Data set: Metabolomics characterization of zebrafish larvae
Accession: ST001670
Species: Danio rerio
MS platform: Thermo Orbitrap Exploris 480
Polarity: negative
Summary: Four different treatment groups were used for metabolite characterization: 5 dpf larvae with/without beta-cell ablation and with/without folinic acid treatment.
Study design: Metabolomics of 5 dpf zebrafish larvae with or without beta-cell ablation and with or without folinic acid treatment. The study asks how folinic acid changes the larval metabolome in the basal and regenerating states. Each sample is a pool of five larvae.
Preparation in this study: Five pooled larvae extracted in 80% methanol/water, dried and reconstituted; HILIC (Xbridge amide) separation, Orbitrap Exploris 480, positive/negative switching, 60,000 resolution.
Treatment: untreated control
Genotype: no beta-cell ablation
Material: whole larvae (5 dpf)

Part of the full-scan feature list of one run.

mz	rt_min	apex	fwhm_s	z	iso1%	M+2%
129.092	2.49	9.9e4	5	-	-	-
315.145	2.49	9.2e4	12	-	-	-
519.202	2.49	9.2e4	4	-	-	-
271.119	2.49	8.9e4	30	-	-	-
254.096	2.49	8.6e4	4	-	-	-
160.893	2.49	8.3e4	51	-	-	-
352.179	2.49	7.9e4	8	-	-	-
273.171	2.49	7.3e4	13	-	-	-
303.181	2.49	6.9e4	13	-	-	-
215.165	2.50	5.5e5	5	1	14	-
343.213	2.50	2.5e5	6	-	-	-
433.289	2.50	2.3e5	5	1	31	-
92.051	2.50	2.2e5	6	-	-	-
211.055	2.50	2.1e5	5	-	-	-
189.007	2.50	2.0e5	7	-	-	-
287.223	2.50	1.7e5	5	-	-	-
505.187	2.50	1.6e5	5	1	32	-
790.502	2.50	1.5e5	7	1	75	-
770.627	2.50	1.3e5	7	-	-	-
198.034	2.50	1.1e5	5	-	-	-
272.060	2.50	1.1e5	4	-	-	-
521.218	2.50	8.5e4	5	-	-	-
149.994	2.50	8.1e4	38	-	-	-
287.186	2.50	7.6e4	11	-	-	-
185.022	2.50	7.2e4	7	-	-	-
187.010	2.51	6.2e5	7	-	-	-
152.030	2.51	5.5e5	5	-	-	-
435.305	2.51	4.7e5	7	1	29	-
118.043	2.51	2.2e5	5	-	-	-
771.630	2.51	1.8e5	7	-	-	-
360.149	2.51	1.1e5	5	-	-	-
721.478	2.51	9.8e4	9	-	-	-
83.025	2.51	8.5e4	8	-	-	-
893.518	2.51	6.7e4	3	-	-	-
168.103	2.52	7.5e5	5	1	11	-
271.192	2.52	4.3e5	6	1	22	-
173.118	2.52	3.8e5	5	-	-	-
302.070	2.52	2.0e5	4	-	-	-
230.983	2.52	1.4e5	4	-	-	-
425.167	2.52	1.4e5	3	-	-	-
259.155	2.52	1.3e5	7	-	-	-
317.161	2.52	1.3e5	9	-	-	-
533.301	2.52	1.0e5	3	-	-	-
149.061	2.52	7.1e4	5	-	-	-
314.125	2.52	6.8e4	3	-	-	-
162.982	2.52	6.0e4	24	-	-	-
115.040	2.53	4.9e5	2	-	-	-
79.030	2.53	4.2e5	11	-	-	-
185.082	2.53	1.6e5	8	-	-	-
286.130	2.53	1.0e5	8	-	-	-
289.129	2.53	9.5e4	7	-	-	-
306.102	2.53	6.2e4	5	-	-	-
405.179	2.53	5.9e4	5	-	-	-
356.074	2.55	2.8e5	5	-	-	-
97.948	2.55	1.7e5	5	-	-	-
362.173	2.55	1.7e5	5	-	-	-
329.176	2.55	1.0e5	5	-	-	-
95.057	2.55	8.9e4	7	-	-	-
303.145	2.55	7.3e4	9	-	-	-
253.027	2.55	6.4e4	3	-	-	-
116.929	2.56	6.3e5	9	-	-	-
262.075	2.56	4.2e5	6	-	-	-
120.057	2.56	2.4e5	5	-	-	-
136.991	2.56	1.2e5	6	-	-	-
267.081	2.56	1.1e5	3	-	-	-
221.039	2.56	9.5e4	6	-	-	-
163.076	2.56	9.0e4	5	-	-	-
266.087	2.56	8.5e4	5	-	-	-
298.214	2.56	7.4e4	4	-	-	-
782.495	2.56	7.4e4	9	-	-	-
98.059	2.56	7.1e4	9	-	-	-
322.978	2.56	6.2e4	4	-	-	-
136.863	2.56	6.1e4	8	-	-	-
269.082	2.57	2.4e5	5	-	-	-
161.489	2.57	1.3e5	4	-	-	-
236.105	2.57	6.9e4	3	-	-	-
88.004	2.59	4.4e5	20	-	-	-
258.992	2.59	1.0e5	5	-	-	-
239.966	2.59	9.3e4	12	-	-	-
135.042	2.59	6.0e4	12	-	-	-
398.076	2.60	6.3e5	4	1	15	-
185.118	2.60	5.9e5	7	1	12	-
309.171	2.60	5.9e5	5	1	14	-
206.049	2.60	5.7e5	5	1	8	-
89.024	2.60	5.1e5	3	-	-	-
123.902	2.60	4.1e5	5	-	-	-
273.065	2.60	3.2e5	4	-	-	-
292.122	2.60	3.1e5	9	-	-	-
397.187	2.60	3.0e5	5	-	-	-
238.075	2.60	2.8e5	5	-	-	-
372.276	2.60	2.8e5	9	-	-	-
256.192	2.60	1.5e5	4	-	-	-
317.091	2.60	1.5e5	5	-	-	-
209.046	2.60	1.5e5	6	-	-	-
273.007	2.60	1.2e5	5	-	-	-
116.934	2.60	1.2e5	20	-	-	-
396.060	2.60	1.0e5	3	-	-	-
116.043	2.60	9.1e4	7	-	-	-
343.206	2.60	9.1e4	6	-	-	-
101.061	2.60	8.6e4	3	-	-	-
